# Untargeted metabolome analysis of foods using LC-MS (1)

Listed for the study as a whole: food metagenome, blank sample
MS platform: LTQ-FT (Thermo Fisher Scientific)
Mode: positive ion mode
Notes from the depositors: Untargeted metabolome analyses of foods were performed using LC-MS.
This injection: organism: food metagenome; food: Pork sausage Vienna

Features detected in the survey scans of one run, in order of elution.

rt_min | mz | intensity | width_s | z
83.55 | 597.296 | 4.1e4 | 21 | 1
83.55 | 546.282 | 2.3e4 | 28 | 1
83.58 | 427.234 | 4.3e4 | 13 | -
83.58 | 454.293 | 3.8e4 | 23 | 1
83.58 | 424.282 | 1.8e4 | 11 | -
83.64 | 504.308 | 3.9e4 | 21 | 1
83.67 | 286.144 | 5.0e4 | 14 | -
83.67 | 424.282 | 2.8e4 | 9 | -
83.67 | 523.286 | 1.9e4 | 34 | -
83.67 | 655.355 | 1.6e4 | 22 | -
83.76 | 427.234 | 7.5e4 | 10 | 1
83.76 | 646.295 | 5.8e4 | 13 | -
83.76 | 654.353 | 5.5e4 | 14 | 1
83.76 | 522.282 | 5.2e4 | 38 | -
83.76 | 227.070 | 2.5e4 | 10 | 1
83.78 | 956.445 | 3.9e4 | 16 | 1
83.78 | 495.327 | 2.0e4 | 36 | -
83.78 | 613.806 | 2.0e4 | 15 | -
83.78 | 657.371 | 1.8e4 | 17 | -
83.81 | 736.371 | 3.7e4 | 22 | 1
83.81 | 336.156 | 2.1e4 | 11 | -
83.81 | 1110.500 | 1.8e4 | 12 | -
83.84 | 314.166 | 8.2e4 | 25 | 1
83.84 | 286.144 | 4.1e4 | 23 | -
83.84 | 424.940 | 1.9e4 | 9 | -
83.84 | 789.160 | 1.6e4 | 17 | -
83.86 | 528.308 | 2.5e4 | 23 | -
83.86 | 334.141 | 2.5e4 | 19 | -
83.86 | 661.267 | 2.3e4 | 16 | -
83.86 | 415.258 | 2.1e4 | 9 | -
83.86 | 313.157 | 2.0e4 | 22 | -
83.86 | 314.160 | 1.5e4 | 16 | -
83.89 | 316.182 | 5.9e4 | 9 | -
83.89 | 426.222 | 3.1e4 | 25 | 1
83.89 | 623.277 | 2.6e4 | 23 | -
83.89 | 227.069 | 2.3e4 | 10 | -
83.89 | 359.233 | 2.3e4 | 9 | -
83.89 | 315.168 | 2.0e4 | 18 | -
83.89 | 663.284 | 1.9e4 | 16 | -
83.92 | 650.328 | 3.6e4 | 9 | 1
